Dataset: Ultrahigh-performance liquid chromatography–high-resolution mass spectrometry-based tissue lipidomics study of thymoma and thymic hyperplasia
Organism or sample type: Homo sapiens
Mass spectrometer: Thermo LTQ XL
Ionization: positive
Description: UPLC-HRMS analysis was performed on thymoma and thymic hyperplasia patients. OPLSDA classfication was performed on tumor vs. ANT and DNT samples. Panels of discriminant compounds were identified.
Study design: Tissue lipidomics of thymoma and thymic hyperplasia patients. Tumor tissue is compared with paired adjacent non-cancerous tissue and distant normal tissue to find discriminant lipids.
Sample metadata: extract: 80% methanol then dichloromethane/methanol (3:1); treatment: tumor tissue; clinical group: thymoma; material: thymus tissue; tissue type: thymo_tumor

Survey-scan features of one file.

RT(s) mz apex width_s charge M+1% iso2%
327 784.520 1.7e4 17 - - -
327 782.859 1.6e4 12 2 99 -
328 785.595 5.6e4 21 - - -
328 198.166 5.3e4 13 - - -
328 783.694 4.2e4 11 1 39 -
328 782.366 3.9e4 12 3 133 -
328 200.038 3.5e4 4 - - -
328 782.312 3.1e4 11 2 73 -
328 783.736 2.5e4 17 - - -
328 1166.912 2.0e4 10 1 43 -
328 410.761 1.9e4 10 - - -
328 184.169 1.8e4 25 - - -
328 787.581 1.7e4 6 - - -
328 782.099 1.7e4 6 - - -
328 783.752 1.6e4 12 - - -
328 782.158 1.6e4 4 - - -
328 783.824 1.6e4 11 - - -
329 174.018 5.3e4 4 - - -
329 782.264 3.0e4 11 2 109 -
329 1194.333 2.8e4 5 2 83 -
329 793.557 2.4e4 10 - - -
329 782.195 2.3e4 9 - - -
329 783.785 2.2e4 6 - - -
329 429.517 2.1e4 11 - - -
329 785.119 2.1e4 14 - - -
329 782.281 2.0e4 13 - - -
329 785.437 1.8e4 4 - - -
330 783.527 1.1e5 9 1 29 -
330 195.645 7.3e4 17 2 15 -
330 200.040 3.8e4 6 - - -
330 782.360 3.6e4 7 3 209 -
330 904.580 3.4e4 13 - - -
330 782.345 3.1e4 11 2 97 -
330 195.770 3.1e4 11 - - -
330 195.896 3.0e4 18 - - -
330 782.328 2.8e4 6 2 65 -
330 782.895 2.4e4 25 2 85 -
330 338.332 2.4e4 9 - - -
330 782.255 2.4e4 14 2 137 -
330 783.728 2.3e4 12 1 74 -
330 782.110 2.0e4 5 - - -
330 782.941 2.0e4 7 2 134 -
330 130.159 1.9e4 33 - - -
330 898.539 1.7e4 9 - - -
330 783.380 1.5e4 5 3 169 -
331 783.636 6.4e4 11 1 38 -
331 198.163 5.2e4 10 - - -
331 1165.908 2.4e4 11 - - -
331 782.867 2.2e4 6 - - -
331 782.295 2.2e4 8 2 105 -
331 800.139 1.9e4 17 - - -
331 782.190 1.9e4 9 - - -
331 782.274 1.9e4 12 - - -
331 782.908 1.8e4 7 - - -
331 783.844 1.7e4 10 1 69 -
331 966.408 1.6e4 11 - - -
332 783.501 5.9e4 11 1 34 -
332 198.161 4.5e4 4 - - -
332 783.472 3.5e4 12 - - -
332 782.303 3.3e4 15 2 73 -
332 782.288 3.3e4 11 2 70 -
332 782.320 2.7e4 11 - - -
332 783.710 2.7e4 11 1 65 -
332 794.060 2.7e4 11 - - -
332 782.238 2.4e4 12 2 144 -
332 782.919 2.1e4 14 2 104 -
332 782.144 2.0e4 6 1 74 -
332 801.540 1.8e4 8 2 128 -
332 782.993 1.7e4 4 - - -
333 782.679 7.2e4 13 1 55 -
333 116.143 3.8e4 32 - - -
333 866.520 2.6e4 10 1 53 -
333 782.888 2.3e4 12 - - -
333 273.494 2.3e4 16 - - -
333 110.060 2.2e4 12 - - -
333 782.222 2.1e4 14 1 57 -
333 783.178 1.7e4 4 - - -
333 782.518 1.5e5 7 1 44 -
333 782.419 5.3e4 16 1 40 -
333 882.598 4.0e4 11 1 75 -
333 782.775 2.8e4 11 - - -
333 810.597 2.5e4 11 1 74 -
333 783.419 2.3e4 14 - - -
333 783.893 2.0e4 6 2 58 -
333 786.594 1.9e4 9 - - -
333 845.527 1.7e4 4 - - -
334 782.475 7.2e4 13 - - -
334 783.661 3.7e4 13 - - -
334 782.337 2.2e4 12 2 122 -
335 816.588 4.2e4 11 1 53 -
335 800.129 1.9e4 5 - - -
336 783.598 1.1e5 10 - - -
336 715.574 2.5e4 14 1 49 -
337 466.534 1.4e5 11 1 22 -
337 832.614 1.8e4 9 - - -
338 624.417 4.9e4 9 - - -
338 384.337 2.5e4 20 - - -
338 832.624 1.7e4 7 - - -
338 760.583 1.7e4 7 - - -
339 430.408 4.1e4 17 - - -
339 228.196 3.3e4 20 - - -
339 382.331 2.8e4 48 - - -
339 384.360 1.8e4 15 - - -
340 174.160 7.4e4 32 - - -
340 200.031 3.0e4 24 - - -
340 788.542 2.6e4 17 - - -
340 806.522 1.6e4 8 - - -
341 718.538 1.5e5 20 1 36 10
341 740.558 5.5e4 17 - - -
341 675.543 3.9e4 32 - - -
341 103.122 3.9e4 7 - - -
341 810.525 3.5e4 16 1 45 -
341 738.507 3.0e4 15 1 55 -
341 928.588 3.0e4 14 - - -
341 625.420 1.6e4 8 - - -
341 238.144 5.7e4 33 - - -
341 125.107 1.6e4 20 - - -
342 536.165 1.2e5 10 1 28 15
342 756.579 4.7e4 10 - - -
342 274.274 3.6e4 14 - - -
343 794.585 2.5e4 12 - - -
343 814.556 2.0e4 14 - - -
344 631.495 2.1e4 9 - - -
345 171.149 6.7e4 36 - - -
345 443.394 2.5e4 17 - - -
345 1153.717 2.1e4 20 - - -
346 586.438 8.4e4 8 1 33 -
346 779.546 1.6e4 18 - - -
347 822.599 6.8e4 8 1 60 13
347 720.573 6.2e4 13 - - -
347 782.480 4.5e4 13 - - -
347 782.863 1.8e4 4 - - -
347 754.541 1.7e4 14 - - -
347 689.576 1.6e4 5 - - -
347 794.060 1.6e4 10 - - -
348 429.372 9.6e4 9 1 36 11
348 760.513 6.3e4 11 1 61 -
348 790.590 2.3e4 4 - - -
348 784.615 2.0e4 11 - - -
348 784.534 1.8e4 6 - - -
348 782.791 1.6e4 11 - - -
349 772.529 8.8e4 9 1 35 -
349 783.542 8.5e4 10 - - -
349 603.464 3.8e4 8 1 25 -
349 782.461 3.6e4 10 1 49 -
349 756.526 3.6e4 13 1 45 -
349 756.595 2.8e4 9 - - -
349 741.562 2.3e4 19 - - -
349 782.377 2.1e4 12 3 174 -
349 430.374 2.1e4 7 - - -
349 783.703 2.0e4 6 - - -
349 744.585 2.0e4 11 - - -
349 756.619 1.7e4 6 - - -
349 756.491 1.7e4 13 - - -
349 782.853 1.6e4 10 - - -
349 801.541 1.6e4 6 - - -
349 757.529 1.6e4 13 - - -
349 370.355 1.6e4 10 - - -
350 782.742 2.3e4 16 - - -
350 715.510 1.8e4 32 - - -
350 782.814 1.5e4 12 - - -
350 808.612 9.9e4 13 - - -
350 808.476 2.1e4 11 - - -
350 730.557 1.5e4 10 - - -
351 544.456 5.5e4 9 1 37 -
351 842.588 4.4e4 11 1 62 -
351 809.558 4.2e4 14 - - -
351 808.527 3.9e4 11 1 61 -
351 808.678 3.1e4 6 - - -
351 833.610 2.4e4 13 - - -
351 828.562 1.5e4 6 - - -
352 809.550 3.3e4 7 - - -
352 846.539 2.9e4 12 - - -
352 807.527 2.7e4 12 - - -
352 816.573 2.7e4 11 - - -
352 845.526 2.6e4 11 - - -
352 766.542 2.3e4 20 1 66 -
352 756.516 1.9e4 6 - - -
352 966.443 1.7e4 9 - - -
353 830.566 1.2e5 13 1 47 -
353 714.506 5.1e4 28 - - -
353 807.611 5.0e4 11 - - -
353 782.505 4.8e4 6 - - -
353 202.148 2.8e4 12 - - -
353 806.472 2.6e4 7 - - -
353 429.532 2.1e4 9 - - -
353 783.477 1.9e4 6 - - -
353 806.678 1.9e4 11 - - -
353 744.532 1.7e4 7 - - -
353 806.422 1.5e4 7 - - -
353 280.163 1.5e4 19 - - -
354 764.558 1.3e5 12 1 52 -
354 828.549 1.2e5 10 1 46 -
354 806.634 4.6e4 12 1 46 -
354 806.503 3.9e4 11 1 62 83
354 806.666 2.4e4 5 - - -
354 806.464 2.0e4 12 - - -
354 201.896 1.8e4 11 - - -
355 369.351 5.2e4 17 - - -
355 807.505 2.3e4 12 - - -
